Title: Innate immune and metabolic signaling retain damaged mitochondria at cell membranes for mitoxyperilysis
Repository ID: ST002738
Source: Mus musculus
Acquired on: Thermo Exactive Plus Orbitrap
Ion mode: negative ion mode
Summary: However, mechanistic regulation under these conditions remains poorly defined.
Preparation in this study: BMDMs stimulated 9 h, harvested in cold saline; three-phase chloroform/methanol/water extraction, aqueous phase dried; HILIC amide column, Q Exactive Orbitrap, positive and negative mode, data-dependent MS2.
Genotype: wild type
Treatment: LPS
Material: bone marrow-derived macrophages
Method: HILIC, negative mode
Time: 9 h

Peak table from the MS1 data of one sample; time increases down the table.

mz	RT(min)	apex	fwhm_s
212.0904	15.51	2.4e5	25
744.0188	15.51	2.3e5	9
143.1077	15.51	2.2e5	20
390.0004	15.51	1.8e5	20
156.9123	15.51	1.0e5	14
305.0783	15.51	8.6e4	23
577.5504	15.51	8.1e4	16
554.0079	15.51	7.4e4	13
299.1223	15.54	8.5e5	9
381.1257	15.54	5.1e5	9
140.9990	15.54	4.7e5	16
666.0500	15.54	4.5e5	11
292.0334	15.54	3.9e5	16
456.0394	15.54	2.6e5	11
255.2328	15.54	2.5e5	16
785.5243	15.54	2.4e5	9
430.0680	15.54	2.4e5	9
228.0853	15.54	2.0e5	11
232.0126	15.54	1.9e5	16
176.0274	15.58	9.9e5	11
202.0485	15.58	9.3e5	16
420.0394	15.58	9.1e5	13
502.0422	15.58	8.9e5	11
338.0364	15.58	7.1e5	11
584.0459	15.58	6.7e5	13
238.0251	15.58	4.8e5	13
221.0930	15.58	4.6e5	11
748.0539	15.58	4.5e5	13
538.0417	15.58	4.3e5	13
501.1411	15.58	4.0e5	11
201.1244	15.58	3.8e5	9
672.0853	15.58	3.6e5	20
422.0364	15.58	3.5e5	9
349.0917	15.58	3.2e5	9
337.1355	15.58	2.9e5	7
283.1274	15.58	2.7e5	13
540.0370	15.58	2.6e5	11
256.0334	15.58	2.1e5	9
101.0608	15.58	1.8e5	16
294.0289	15.58	1.0e5	22
588.0195	15.58	9.7e4	13
426.0759	15.62	9.8e5	16
776.0733	15.62	7.0e5	18
590.0818	15.62	6.5e5	16
508.0783	15.62	5.8e5	18
858.0777	15.62	3.6e5	16
413.0862	15.62	3.2e5	9
586.0426	15.62	2.6e5	11
536.0414	15.62	2.5e5	13
504.0393	15.62	2.3e5	9
356.0284	15.62	1.8e5	13
279.0088	15.62	7.6e4	9
115.0764	15.62	7.5e4	22
344.0728	15.66	1.1e6	18
755.9910	15.66	1.1e6	11
755.0905	15.66	1.1e6	9
125.0043	15.66	8.6e5	9
327.0633	15.66	7.5e5	9
345.0713	15.66	7.5e5	9
837.9949	15.66	7.2e5	11
837.0946	15.66	7.0e5	9
429.9720	15.66	5.5e5	9
511.9745	15.66	5.2e5	9
347.9690	15.66	5.0e5	9
593.9780	15.66	4.7e5	9
207.0098	15.66	4.4e5	7
675.9838	15.66	4.0e5	9
263.9686	15.66	3.7e5	9
231.1349	15.66	3.7e5	9
757.9877	15.66	3.5e5	9
163.0402	15.66	3.1e5	13
356.0010	15.66	3.1e5	9
520.0063	15.66	2.7e5	9
208.9850	15.66	2.5e5	9
602.0106	15.66	2.4e5	9
752.0298	15.66	2.0e5	11
82.0031	15.69	4.1e5	25
101.0242	15.69	4.1e5	9
141.0614	15.69	2.8e5	34
364.9860	15.69	2.2e5	25
446.9900	15.69	1.2e5	20
215.0099	15.69	8.7e4	27
695.0728	15.73	3.1e5	18
342.5669	15.73	2.8e5	11
602.0382	15.73	9.3e4	20
867.0269	15.77	7.4e5	27
636.0448	15.77	5.9e5	52
296.1349	15.77	4.6e5	14
800.0524	15.77	2.4e5	29
265.0745	15.77	2.2e5	11
141.0512	15.77	1.9e5	25
140.9829	15.77	1.5e5	43
102.9568	15.77	8.3e4	25
85.5946	15.77	6.9e4	27
225.0241	15.81	1.1e6	58
60.0167	15.81	1.1e6	9
606.0740	15.81	9.8e5	11
688.0800	15.81	9.7e5	9
95.0137	15.81	8.4e5	11
770.0839	15.81	6.9e5	11
278.0620	15.81	6.3e5	9
140.9987	15.81	4.6e5	31
865.0331	15.81	3.2e5	43
852.0883	15.81	3.0e5	9
240.0805	15.81	2.2e5	9
343.0622	15.81	2.1e5	18
577.5502	15.81	1.6e5	25
141.0402	15.81	1.2e5	43
359.1194	15.84	7.3e5	20
90.0276	15.84	5.3e5	20
99.0064	15.84	4.1e5	23
83.0136	15.84	3.3e5	11
102.0278	15.84	2.7e5	9
120.0382	15.84	2.6e5	9
744.0192	15.84	1.5e5	16
233.1544	15.84	1.5e5	54
565.0483	15.84	1.4e5	20
868.0267	15.88	2.9e5	14
128.0353	15.88	2.6e5	14
99.0087	15.88	1.8e5	11
143.0712	15.88	1.6e5	16
896.0050	15.88	7.9e4	20
211.0614	15.88	7.5e4	11
561.9916	15.88	6.0e4	20
187.1089	15.92	8.0e5	9
881.0536	15.92	6.6e5	29
141.0416	15.92	1.8e5	31
80.9251	15.92	8.8e4	52
66.9162	15.92	7.4e4	50
554.0404	15.96	7.4e5	54
783.0291	15.96	5.3e5	29
702.0288	15.96	3.4e5	16
141.0606	15.96	3.3e5	25
140.0087	15.96	2.0e5	16
398.9818	15.96	1.9e5	20
386.8245	15.96	6.4e4	13
838.0477	15.99	9.8e5	27
367.0617	15.99	6.7e5	11
390.0333	15.99	6.4e5	22
213.0377	15.99	3.3e5	11
374.0060	15.99	2.7e5	11
418.9635	15.99	2.6e5	14
97.0268	15.99	2.1e5	11
97.0295	15.99	1.9e5	14
87.0449	15.99	1.8e5	23
322.0835	15.99	1.6e5	18
756.5459	15.99	1.5e5	16
897.0049	15.99	1.5e5	23
858.0051	15.99	9.3e4	27
671.0754	16.03	1.1e6	9
753.0814	16.03	1.0e6	9
95.0138	16.03	9.4e5	11
835.0832	16.03	8.0e5	13
216.0359	16.03	7.2e5	23
399.0261	16.03	6.7e5	9
201.0381	16.03	6.3e5	25
317.0228	16.03	5.7e5	11
235.0199	16.03	5.2e5	11
125.0244	16.03	4.8e5	20
481.0289	16.03	4.8e5	11
345.0154	16.03	4.0e5	9
269.0876	16.03	3.1e5	18
427.0181	16.03	3.1e5	9
507.0676	16.03	2.9e5	9
173.0341	16.03	2.8e5	7
181.0094	16.03	2.7e5	18
509.0208	16.03	2.5e5	11
72.9927	16.03	2.5e5	23
243.0486	16.03	1.9e5	20
882.0569	16.03	1.8e5	9
745.0507	16.03	1.6e5	16
141.0639	16.03	8.6e4	38
304.9660	16.03	5.6e4	20
73.0291	16.07	7.1e5	34
589.0715	16.07	6.6e5	9
797.5461	16.07	3.3e5	20
403.0832	16.07	2.9e5	14
157.1233	16.07	2.9e5	31
155.0326	16.07	2.6e5	34
529.0495	16.07	1.8e5	14
483.0447	16.07	1.7e5	25
253.0304	16.07	1.7e5	11
691.1898	16.07	1.6e5	45
91.0285	16.07	6.7e4	18
63.1685	16.07	5.8e4	23
879.5503	16.11	6.2e5	27
140.9992	16.11	4.0e5	7
140.9726	16.11	3.6e5	29
756.0431	16.11	2.9e5	9
827.0232	16.11	2.7e5	20
147.9465	16.11	2.2e5	18
185.1118	16.11	1.9e5	22
140.9920	16.11	1.6e5	20
72.3213	16.11	1.5e5	27
316.9788	16.11	8.6e4	13
386.9436	16.11	5.9e4	23
480.9843	16.14	6.2e5	31
787.0714	16.18	8.7e5	13
869.0750	16.18	6.4e5	11
234.9757	16.18	6.0e5	68
